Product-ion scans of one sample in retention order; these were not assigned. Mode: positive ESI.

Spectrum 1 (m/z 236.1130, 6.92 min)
major, >20%: 221.1232; 221.1123
moderate, 5-20%: 222.1299; 222.1191; 220.1076; 181.0727; 81.0743
minor, <5%: 208.1208; 208.1059; 207.1063; 205.0694; 194.0968; 188.0514; 177.0341; 165.0796; 162.0147; 98.0272; 96.0766

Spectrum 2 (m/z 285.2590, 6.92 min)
major, >20%: 240.2327
moderate, 5-20%: 241.2369
minor, <5%: 183.1761; 109.1051; 109.0999; 95.0918

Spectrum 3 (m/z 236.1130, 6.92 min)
major, >20%: 221.1198
moderate, 5-20%: 222.1300; 222.1191; 220.1116; 195.1155; 195.0446; 166.9695; 165.0663; 107.0631; 100.9872
minor, <5%: 219.0874; 208.1087; 205.0566; 193.1029; 166.0774; 153.1324; 106.0741; 105.0328

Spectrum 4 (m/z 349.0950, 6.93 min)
major, >20%: 289.1127; 158.9674; 119.0501; 119.0411
moderate, 5-20%: 332.1803; 291.1598; 289.1024; 282.1373; 257.2724; 234.0379; 233.0390; 229.0447; 204.9849; 204.9733; 189.0473; 177.1283; 156.9832; 62.9817

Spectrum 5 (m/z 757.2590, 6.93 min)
major, >20%: 454.1254; 453.1144; 327.1427
moderate, 5-20%: 328.1452

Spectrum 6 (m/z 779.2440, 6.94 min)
major, >20%: 475.0989; 349.1247
moderate, 5-20%: 476.0941; 350.1290
minor, <5%: 702.2125; 565.3089; 476.1167

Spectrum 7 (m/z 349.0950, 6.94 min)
major, >20%: 303.2021; 289.1049; 233.0396; 158.9654; 119.0444
moderate, 5-20%: 309.1342; 285.1883; 285.0845; 256.2615; 229.0532; 225.1364; 207.1155; 204.9836; 156.9904; 105.0721; 97.0707; 86.9893; 71.0552

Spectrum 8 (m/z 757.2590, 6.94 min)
major, >20%: 453.1141; 327.1457; 327.1354
moderate, 5-20%: 699.8423; 699.4336; 635.5154; 454.1326; 454.1132; 453.1336; 349.1332; 328.1529
minor, <5%: 702.0106; 541.2046; 392.1469; 369.0797; 328.1358; 309.1443; 89.0610

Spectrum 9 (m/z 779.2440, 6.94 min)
major, >20%: 475.1014; 349.1256
minor, <5%: 762.2563; 761.3261; 759.2775; 759.2404; 659.7129; 648.9273; 579.4213; 537.9044; 469.0755; 455.1153; 454.1274; 393.0658; 383.2304; 350.1299; 332.2166; 118.9804

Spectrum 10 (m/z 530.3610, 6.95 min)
major, >20%: 523.1409; 512.3007; 494.2299; 463.0121; 445.1466; 432.2823; 427.0115; 390.0462; 372.9615; 368.9706; 339.1978; 320.1921; 239.1483; 207.0806; 175.1345; 159.1072; 149.0339; 117.0891

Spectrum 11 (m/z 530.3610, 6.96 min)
major, >20%: 530.3553; 494.2046; 481.3188; 473.3244; 436.2196; 427.2856; 427.0183; 379.0936; 372.9884; 367.1270; 321.0070; 276.2333; 209.0870; 175.1316; 140.0716; 127.0695; 117.0924; 100.1095

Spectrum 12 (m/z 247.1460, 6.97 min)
major, >20%: 124.0965; 124.0886
moderate, 5-20%: 207.1143; 205.0953; 204.0836; 191.0819; 189.0591; 165.0152; 164.0443; 146.9320; 145.1056; 142.0654; 137.0843; 133.0309; 125.0941; 107.0630; 99.0676; 96.0904

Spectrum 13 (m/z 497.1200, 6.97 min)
major, >20%: 457.1248; 398.2348; 251.0997; 251.0920
moderate, 5-20%: 489.2712; 480.3237; 468.3006; 453.2945; 452.2719; 437.1851; 339.0178; 336.2234; 318.9717; 279.1012; 265.1142; 257.1640; 89.0593; 81.0672

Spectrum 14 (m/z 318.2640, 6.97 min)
major, >20%: 300.2779; 300.2661; 256.2610
moderate, 5-20%: 318.2608; 301.2755; 301.2209; 283.2314; 282.2195; 237.1345; 236.1265; 225.1160; 217.1221; 159.1253; 157.1116; 143.0848; 109.1095; 88.0744; 70.0636

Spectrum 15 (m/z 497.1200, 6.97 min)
major, >20%: 491.4064; 469.2551; 451.1887; 439.2126; 439.0969; 417.3572; 378.3125; 285.0702; 265.1067; 251.0947; 230.0552; 229.0503; 229.0364; 149.0251; 135.0939; 123.9444
moderate, 5-20%: 246.1129; 116.0727

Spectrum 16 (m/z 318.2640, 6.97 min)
major, >20%: 300.2743; 300.2605; 256.2668
moderate, 5-20%: 301.2764; 277.1521; 257.2702; 248.1739; 225.0850; 205.0639; 201.1701; 201.1367; 196.2209; 187.1188; 178.0614; 171.1128; 157.0984; 105.0680; 102.0948

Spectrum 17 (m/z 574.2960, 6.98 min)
major, >20%: 562.0974; 556.4188; 545.2912; 533.2498; 523.8041; 514.3215; 470.0854; 457.2981; 386.1807; 353.0231; 345.1373; 311.0864; 309.1537; 275.0792; 261.0732; 151.0516; 117.0937; 59.0481

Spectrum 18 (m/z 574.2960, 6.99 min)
major, >20%: 566.2609; 565.3081; 545.8048; 545.7740; 545.3118; 545.2795; 496.2143; 482.8013; 419.2414; 411.0544; 387.1958; 372.9416; 330.2180; 273.1358; 175.1329; 157.0985; 141.0883; 117.0933

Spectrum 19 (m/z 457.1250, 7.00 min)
major, >20%: 341.0668; 193.0490
moderate, 5-20%: 399.1115; 342.0768; 339.1061; 247.1022; 233.0905; 190.0587; 189.0603; 189.0502; 150.0259; 149.0251
minor, <5%: 417.2008; 417.1792; 313.1723; 213.1784; 185.1061; 121.0283

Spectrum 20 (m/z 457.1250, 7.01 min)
major, >20%: 341.0793; 341.0664; 193.0498; 189.0551
moderate, 5-20%: 399.1137; 342.0746; 297.0431; 293.0996; 251.0946; 233.0725; 207.0723; 207.0639; 193.0631; 189.0632; 171.0393; 149.0253
minor, <5%: 317.1054; 187.1658

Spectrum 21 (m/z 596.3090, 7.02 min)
major, >20%: 594.3319; 567.8094; 567.7908; 567.3241; 567.2979; 556.1693; 556.0524; 537.1420; 524.2944; 468.8864; 467.2534; 464.3722; 410.2565; 386.1733; 305.1670; 265.1118; 216.0381; 191.1032

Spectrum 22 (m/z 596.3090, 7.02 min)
major, >20%: 587.3152; 578.7537; 567.8058; 567.3031; 561.3283; 560.2743; 535.3609; 496.8145; 488.3456; 466.6971; 451.1852; 441.2093; 349.1988; 322.9981; 225.1494; 166.1341; 163.1102; 140.0665

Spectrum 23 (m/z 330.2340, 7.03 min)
major, >20%: 270.2436; 116.0709
moderate, 5-20%: 271.2485
minor, <5%: 117.0768; 74.0618

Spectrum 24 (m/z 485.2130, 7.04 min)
major, >20%: 485.2132
moderate, 5-20%: 457.2273; 383.3800; 350.1323; 269.1406; 239.1088; 232.0557; 217.1128; 211.1818; 207.0726; 153.0997; 142.0858; 138.0913; 138.0831; 135.1213; 133.0888; 127.0376; 89.0602

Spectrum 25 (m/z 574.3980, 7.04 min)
major, >20%: 574.3934; 565.3159; 556.2331; 545.8118; 492.3149; 486.8545; 453.3505; 340.2505; 334.9878; 333.2744; 233.1761; 213.1354; 175.1375; 130.0348; 117.0947; 117.0878; 115.0809; 103.0826

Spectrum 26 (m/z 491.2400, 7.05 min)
major, >20%: 474.1483; 451.7546; 447.0441; 433.2218; 402.1707; 370.0858; 362.7159; 355.1213; 345.1118; 319.1798; 248.1329; 207.0658; 203.1025; 186.0957; 184.1667; 158.1240; 128.1474; 112.1196

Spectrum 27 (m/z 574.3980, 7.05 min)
major, >20%: 565.8272; 565.3156; 558.7333; 556.3484; 555.3322; 545.2996; 535.1438; 488.7768; 474.7305; 291.2325; 288.0856; 268.2172; 268.0676; 139.0875; 133.0881; 117.0915; 114.0900; 99.0485

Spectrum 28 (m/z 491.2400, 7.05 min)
major, >20%: 491.2422
moderate, 5-20%: 479.5811; 473.3031; 457.1583; 454.2439; 441.1713; 404.0464; 400.1945; 374.2204; 337.0618; 313.1089; 304.7655; 289.1506; 251.0935
minor, <5%: 451.3101; 430.1265; 346.2639; 152.0808

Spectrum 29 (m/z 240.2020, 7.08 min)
major, >20%: 183.1755; 109.1011; 95.0851; 85.1002; 81.0693; 71.0859; 57.0704
moderate, 5-20%: 184.1756; 165.1688; 123.1171; 97.1007; 91.0578; 85.1067; 83.0824; 81.0765; 72.0842; 67.0552
minor, <5%: 183.1040

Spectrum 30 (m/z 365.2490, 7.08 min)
major, >20%: 307.2748; 262.2148; 240.2334; 126.0523
moderate, 5-20%: 308.2772; 241.2343; 126.0583
minor, <5%: 284.2023; 263.2360; 263.2226; 261.1501; 183.1746; 181.0864

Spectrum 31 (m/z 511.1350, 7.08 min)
major, >20%: 265.1082
moderate, 5-20%: 266.1099; 207.0747; 207.0647
minor, <5%: 149.0247

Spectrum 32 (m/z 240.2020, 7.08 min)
major, >20%: 183.1761; 109.1024; 95.0861
moderate, 5-20%: 165.1595; 85.1010; 81.0739; 81.0689; 71.0829; 67.0552; 57.0726
minor, <5%: 184.1794; 123.1271; 93.0678; 83.0879; 83.0821; 69.0688; 57.0664; 55.0624

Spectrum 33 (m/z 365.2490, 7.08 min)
major, >20%: 307.2740; 262.2171; 240.2332; 126.0517
moderate, 5-20%: 308.2773; 241.2342
minor, <5%: 365.2484; 324.1571; 263.2306; 263.2183; 263.1216

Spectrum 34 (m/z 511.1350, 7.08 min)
major, >20%: 265.1075
moderate, 5-20%: 266.1161; 266.1078; 207.0669; 149.0270
minor, <5%: 208.0779; 207.0572

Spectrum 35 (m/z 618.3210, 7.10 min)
major, >20%: 589.3304; 574.2473; 558.7827; 540.3806; 539.2274; 493.3259; 482.3121; 481.2619; 477.0772; 468.0897; 342.0233; 210.1209; 175.1385; 171.1096; 117.0905; 89.0603; 81.0699; 57.0328

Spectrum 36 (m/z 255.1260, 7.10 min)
major, >20%: 238.1591; 199.1397
moderate, 5-20%: 238.1820; 228.1571; 222.1262; 214.0668; 199.1519; 186.0948; 185.1206; 182.0996; 172.1048; 171.1034; 170.0919; 169.0809; 155.0940; 112.9957; 107.0599; 95.0892

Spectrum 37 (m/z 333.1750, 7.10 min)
major, >20%: 333.1734; 297.1861; 279.1748; 257.0663; 254.0607; 253.1407; 250.0785; 247.1011; 232.1480; 214.0956; 207.0751; 203.1110; 203.0934; 197.1387; 171.0870; 142.0339; 131.0911; 84.9561

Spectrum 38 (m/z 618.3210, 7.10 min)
major, >20%: 609.8374; 609.3386; 589.3245; 562.3306; 548.3412; 482.1419; 459.3092; 335.1621; 315.1997; 234.1929; 133.0858; 117.1032; 117.0935; 117.0852
moderate, 5-20%: 587.8287; 536.1924; 446.1775; 352.1930

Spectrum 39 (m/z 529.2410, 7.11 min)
major, >20%: 529.2402; 523.6459; 501.2682; 489.2725; 472.2791; 370.1273; 301.0787; 177.1178
moderate, 5-20%: 519.7871; 421.2092; 367.1831; 354.1597; 333.7661; 321.1748; 283.1206; 281.0981; 253.1388; 247.1246

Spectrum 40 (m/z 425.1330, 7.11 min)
major, >20%: 418.2551; 408.2343; 385.1305; 384.1039; 368.1472; 362.1505; 354.2102; 326.1824; 326.1355; 296.2397; 282.1016; 273.1365; 265.1350; 231.1100; 205.9991; 167.1266; 166.1244; 112.1166

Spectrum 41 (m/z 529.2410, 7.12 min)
major, >20%: 507.7759; 453.1637; 447.3371; 433.7526; 416.6680; 402.0730; 391.3725; 358.0699; 318.1870; 290.1739; 224.1676; 217.1913; 193.0436; 184.1137; 181.1193; 178.0907; 140.0677; 131.0724

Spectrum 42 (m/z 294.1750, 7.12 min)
major, >20%: 276.1762; 276.1606; 222.1316; 212.1666; 210.1317; 188.1212; 179.1003; 175.1119; 149.0941; 143.0844; 137.0639; 137.0566; 135.0816; 121.1021; 119.0959; 111.0411; 95.0861; 81.0712

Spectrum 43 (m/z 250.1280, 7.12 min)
major, >20%: 235.1352
moderate, 5-20%: 236.1471; 236.1339; 236.1234; 222.1297; 222.1191; 221.1284; 220.1058; 208.1076; 207.1570; 204.1223; 201.1659; 189.1644; 95.0902; 79.0563
minor, <5%: 221.1158; 160.1274; 123.0439

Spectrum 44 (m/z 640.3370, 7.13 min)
major, >20%: 631.7043; 618.8497; 612.3391; 611.8428; 611.3424; 602.3307; 580.2622; 551.0928; 546.3060; 520.8162; 519.2828; 517.1816; 500.1887; 469.2475; 433.1359; 399.2037; 319.0307; 191.1092

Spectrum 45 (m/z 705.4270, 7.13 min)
major, >20%: 649.2710; 646.3497; 606.2166; 578.7969; 574.3608; 491.2149; 487.5132; 462.0776; 430.3196; 386.7415; 365.2497; 361.2536; 339.1865; 319.1483; 316.0906; 243.0070; 225.0818; 207.0714

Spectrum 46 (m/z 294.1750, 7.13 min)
major, >20%: 276.1457; 252.1855; 249.1308; 223.1615; 222.1347; 221.1207; 211.0164; 208.1063; 208.0958; 207.0919; 207.0143; 173.1384; 145.1146; 137.0669; 137.0569; 133.1117; 107.0880; 81.0716

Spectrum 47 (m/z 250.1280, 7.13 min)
major, >20%: 235.1381
moderate, 5-20%: 236.1530; 236.1357; 235.0464; 223.1292; 222.1305; 220.1194; 214.0583; 209.1186; 208.1101; 193.1107; 157.0903
minor, <5%: 221.1192; 194.0975; 107.0833; 97.0483; 93.0722; 81.0774

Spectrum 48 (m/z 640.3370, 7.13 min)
major, >20%: 622.3846; 618.3320; 614.8231; 586.3118; 557.0755; 521.1658; 510.2765; 487.3163; 475.2854; 471.2391; 456.6890; 404.1094; 403.1363; 338.1743; 266.0793; 157.1330; 148.1228; 143.0809

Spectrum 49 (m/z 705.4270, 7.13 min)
major, >20%: 696.9466; 661.3672; 635.8630; 633.1542; 600.7235; 573.8455; 568.2306; 516.1337; 508.1892; 419.0976; 417.1513; 364.1572; 356.1814; 235.1573; 232.1367; 219.0683; 89.0574; 65.9308

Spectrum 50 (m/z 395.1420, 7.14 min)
major, >20%: 378.2472; 355.1811; 354.2126; 354.1792; 313.1575; 291.0562; 288.0230; 283.2946; 283.0534; 262.0789; 255.2102; 254.8778; 226.1011; 219.0755; 205.0918; 165.0886; 154.1404; 123.0826

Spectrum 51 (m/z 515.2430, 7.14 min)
major, >20%: 507.2801; 487.2528; 475.1076; 472.3274; 469.2061; 455.2762; 434.2218; 415.1355; 413.1015; 374.1021; 367.7281; 355.6735; 351.0809; 344.1970; 270.0561; 248.1506; 228.1186; 175.1404

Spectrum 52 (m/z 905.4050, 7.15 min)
major, >20%: 905.3994
moderate, 5-20%: 863.4895; 784.2603
minor, <5%: 897.2479; 894.4949; 885.7092; 875.6926; 841.9460; 821.4041; 787.2397; 771.2179; 673.9983; 572.0696; 455.2693; 447.2660; 365.2647; 235.0536; 219.1132

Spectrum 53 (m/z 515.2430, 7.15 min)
major, >20%: 498.3929; 473.3649; 472.2630; 459.3262; 445.5401; 434.9419; 390.8183; 388.9719; 381.1904; 331.1920; 293.1620; 258.2047; 213.1625; 209.0437; 195.0866; 188.0740; 186.0915; 127.0708

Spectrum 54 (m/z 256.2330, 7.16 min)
major, >20%: 242.1792; 226.0745; 224.1492; 213.1622; 213.1441; 212.1569; 211.1361; 199.1405; 187.1431; 185.1164; 184.1174; 151.0588; 135.1234; 131.0358; 124.1178; 121.1015; 88.0761; 85.0648

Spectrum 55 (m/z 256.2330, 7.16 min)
major, >20%: 241.1105; 241.0724; 229.1209; 227.1628; 186.1281; 171.1120; 165.0703; 153.0514; 143.0849; 121.0033; 88.0787; 69.0764
moderate, 5-20%: 242.1693; 229.1370; 184.1139; 137.1000; 107.0577; 70.0655

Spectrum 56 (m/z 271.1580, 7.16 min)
major, >20%: 256.2096; 253.1639; 244.1460; 216.1894; 216.1406; 212.2378; 212.2258; 202.1017; 195.1258; 183.1212; 169.0620; 163.1561; 159.1080; 149.0887; 148.1195; 100.0803; 100.0741; 95.0888

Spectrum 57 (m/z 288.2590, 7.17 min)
major, >20%: 106.0869; 88.0757
moderate, 5-20%: 270.2375; 270.2277; 227.2076; 187.0456; 161.1160; 85.1017; 70.0697
minor, <5%: 227.9169; 211.2319; 207.1496; 189.0784; 161.1397; 161.0566; 132.0894; 71.0841; 70.0650

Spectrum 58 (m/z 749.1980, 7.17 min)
major, >20%: 749.2083
minor, <5%: 741.1823; 731.1995; 716.0499; 703.0715; 673.8567; 638.3564; 633.0495; 586.2029; 524.2720; 501.3173; 432.2697; 354.2375; 347.1172; 275.1874; 245.0801; 151.0980; 64.9830

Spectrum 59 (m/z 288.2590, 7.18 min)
major, >20%: 106.0899; 106.0850; 88.0765
moderate, 5-20%: 288.2625; 270.1592; 252.1880; 242.1597; 232.1271; 227.1954; 191.0890; 172.1190; 165.0796; 144.0926; 115.0561; 109.0958; 107.0855; 71.0860; 70.0624

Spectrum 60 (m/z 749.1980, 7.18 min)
major, >20%: 749.2076
minor, <5%: 732.3044; 712.8530; 670.4017; 605.4565; 573.8997; 573.4473; 542.8872; 521.9404; 516.3046; 489.1367; 460.4026; 384.2141; 349.2588; 251.1314; 189.1129; 178.1145; 161.1255

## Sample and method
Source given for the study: cover crops
Preparation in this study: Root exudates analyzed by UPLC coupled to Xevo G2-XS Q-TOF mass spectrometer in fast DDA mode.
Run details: material: root exudate
Title: CoverCrop RootExudates LCMS/MS DDA
